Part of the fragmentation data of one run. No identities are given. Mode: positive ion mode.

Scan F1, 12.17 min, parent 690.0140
<mz_array>687.4805 687.1521 686.8138 310.2899 309.2862 265.2600</mz_array>
<intensity_array>6.9 3.9 8.6 23.9 100.0 3.3</intensity_array>

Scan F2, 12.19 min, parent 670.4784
<mz_array>670.4780 668.9606 668.4629 667.4256 667.1143 310.2911 309.2869 265.2542</mz_array>
<intensity_array>100.0 6.1 10.6 1.0 0.6 3.0 11.4 0.7</intensity_array>

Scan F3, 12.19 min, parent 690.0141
<mz_array>687.8164 687.4830 687.1482 686.8122 686.4652 686.4165 311.2905 310.2879 309.2857 121.1039 109.1031 95.0880</mz_array>
<intensity_array>6.8 18.8 15.3 14.6 11.3 4.7 3.6 24.7 100.0 3.9 4.2 3.5</intensity_array>

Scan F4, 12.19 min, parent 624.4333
<mz_array>624.4351 622.0438 540.0213 477.9998</mz_array>
<intensity_array>36.8 100.0 8.9 3.3</intensity_array>

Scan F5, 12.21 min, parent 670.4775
<mz_array>670.4778 668.9611 668.4611 667.4233 310.2880 309.2855 265.2582</mz_array>
<intensity_array>100.0 2.8 4.2 0.6 3.9 13.9 0.8</intensity_array>

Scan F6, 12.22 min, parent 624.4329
<mz_array>624.4340 622.0432 540.0222 478.0003</mz_array>
<intensity_array>19.3 100.0 11.2 4.8</intensity_array>

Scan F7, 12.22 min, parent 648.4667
<mz_array>648.4629 646.9576 646.4501 309.2860</mz_array>
<intensity_array>100.0 10.9 15.0 6.3</intensity_array>

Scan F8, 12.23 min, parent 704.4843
<mz_array>671.4784 670.9843 670.4774 481.8176 409.2780</mz_array>
<intensity_array>15.0 68.8 100.0 14.3 13.1</intensity_array>

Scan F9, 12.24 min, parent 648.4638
<mz_array>648.4638 646.9485 646.4476 310.2872 309.2853 97.1065</mz_array>
<intensity_array>100.0 2.7 3.7 2.4 5.3 0.5</intensity_array>

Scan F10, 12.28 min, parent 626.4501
<mz_array>626.4503 624.9254 624.6275 624.4326 624.3951 623.3911 623.0474 309.2870</mz_array>
<intensity_array>100.0 5.6 4.4 11.3 6.6 14.9 27.2 8.2</intensity_array>

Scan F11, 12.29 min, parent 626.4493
<mz_array>626.4494 624.4379 624.3910 624.0424 623.3961 623.0439 310.2868 309.2859 95.0835</mz_array>
<intensity_array>100.0 1.8 3.4 1.6 2.4 10.5 1.5 5.4 1.6</intensity_array>

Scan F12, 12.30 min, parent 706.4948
<mz_array>706.4948 704.5610 703.5709 564.3903 438.3030 309.2851 186.1253</mz_array>
<intensity_array>100.0 7.6 7.5 4.4 6.6 6.0 3.6</intensity_array>

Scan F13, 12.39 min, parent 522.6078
<mz_array>522.6066 520.5795 439.1407</mz_array>
<intensity_array>100.0 4.1 3.6</intensity_array>

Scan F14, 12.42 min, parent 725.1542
<mz_array>725.1571 710.1559 709.8273 709.5046 707.4920 686.4590 685.4480 649.4227 481.3079</mz_array>
<intensity_array>100.0 6.4 7.4 7.0 6.4 7.0 15.2 7.5 5.8</intensity_array>

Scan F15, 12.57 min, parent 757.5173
<mz_array>757.5201 755.4668 311.2941 309.2861</mz_array>
<intensity_array>100.0 9.6 8.5 6.1</intensity_array>

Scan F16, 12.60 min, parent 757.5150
<mz_array>757.5177 755.4676 687.5542 591.5061 311.3052 309.2850</mz_array>
<intensity_array>100.0 16.7 8.9 5.3 5.3 6.8</intensity_array>

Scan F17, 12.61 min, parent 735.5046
<mz_array>735.5051 311.2980 310.2876</mz_array>
<intensity_array>100.0 8.1 3.3</intensity_array>

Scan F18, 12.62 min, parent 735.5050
<mz_array>735.5021 311.2983 309.2846</mz_array>
<intensity_array>100.0 9.8 5.3</intensity_array>

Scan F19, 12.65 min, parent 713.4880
<mz_array>713.4905 711.4365 644.5358 643.5331 311.2960 309.2845 90.9743</mz_array>
<intensity_array>100.0 11.2 21.8 43.7 4.5 9.1 3.3</intensity_array>

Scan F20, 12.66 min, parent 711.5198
<mz_array>646.5533 645.5387 644.5420 643.5336 311.2965 309.2822</mz_array>
<intensity_array>6.3 14.7 50.5 100.0 12.7 14.0</intensity_array>

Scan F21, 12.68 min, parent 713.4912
<mz_array>713.4878 711.4381 645.5406 644.5371 643.5339 643.4623 327.2308 311.2994 309.2833 90.9782</mz_array>
<intensity_array>100.0 7.8 7.1 35.7 64.4 2.3 2.0 5.3 6.3 4.7</intensity_array>

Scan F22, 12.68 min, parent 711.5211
<mz_array>645.5419 644.5352 643.5329 312.2982 311.2978 309.2802</mz_array>
<intensity_array>13.6 49.9 100.0 3.6 14.1 5.5</intensity_array>

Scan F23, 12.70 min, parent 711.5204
<mz_array>645.5433 644.5363 643.5334 643.4641 311.2990 309.2840</mz_array>
<intensity_array>5.5 35.6 100.0 5.9 4.5 4.6</intensity_array>

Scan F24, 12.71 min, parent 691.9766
<mz_array>691.9755 689.4651 312.3003 311.2953 309.2856</mz_array>
<intensity_array>100.0 4.3 4.0 6.9 5.6</intensity_array>

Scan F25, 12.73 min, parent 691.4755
<mz_array>691.4780 311.3007 309.2841</mz_array>
<intensity_array>100.0 6.3 6.1</intensity_array>

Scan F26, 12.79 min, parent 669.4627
<mz_array>669.4619 667.4202 667.1101</mz_array>
<intensity_array>100.0 20.5 6.8</intensity_array>

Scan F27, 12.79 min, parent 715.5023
<mz_array>715.5046 713.9840 713.4860 712.4218 644.5380 311.2974 309.2849</mz_array>
<intensity_array>100.0 12.2 9.7 6.7 10.3 7.9 14.0</intensity_array>

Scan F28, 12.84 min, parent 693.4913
<mz_array>693.4893 691.9799 691.4811 311.3000 309.2792</mz_array>
<intensity_array>100.0 5.3 5.4 9.3 4.0</intensity_array>

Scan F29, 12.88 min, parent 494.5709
<mz_array>494.5696 492.5488</mz_array>
<intensity_array>100.0 4.9</intensity_array>

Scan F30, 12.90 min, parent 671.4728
<mz_array>671.4755 669.9561 669.4525 669.4134 312.3009 311.2945 309.2881</mz_array>
<intensity_array>100.0 9.3 10.2 6.4 6.2 9.9 5.2</intensity_array>

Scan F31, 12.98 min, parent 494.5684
<mz_array>494.5683 492.5471 492.5160</mz_array>
<intensity_array>100.0 4.2 3.9</intensity_array>

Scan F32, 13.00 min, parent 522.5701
<mz_array>522.5654 520.5722 519.3566 284.2938 270.2825</mz_array>
<intensity_array>100.0 2.4 2.3 4.5 6.7</intensity_array>

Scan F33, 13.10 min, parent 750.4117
<mz_array>712.3868 711.3834 710.3865 709.3820</mz_array>
<intensity_array>15.9 47.1 43.6 100.0</intensity_array>

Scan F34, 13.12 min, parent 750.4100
<mz_array>712.3854 711.3827 710.3863 709.3837</mz_array>
<intensity_array>17.7 48.4 46.7 100.0</intensity_array>

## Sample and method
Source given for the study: food metagenome
Acquired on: maXis
Method: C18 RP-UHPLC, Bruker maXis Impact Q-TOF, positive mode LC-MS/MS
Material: food and beverage
Extract: ethanol
Project: Global Foodomics dataset 3500
Repository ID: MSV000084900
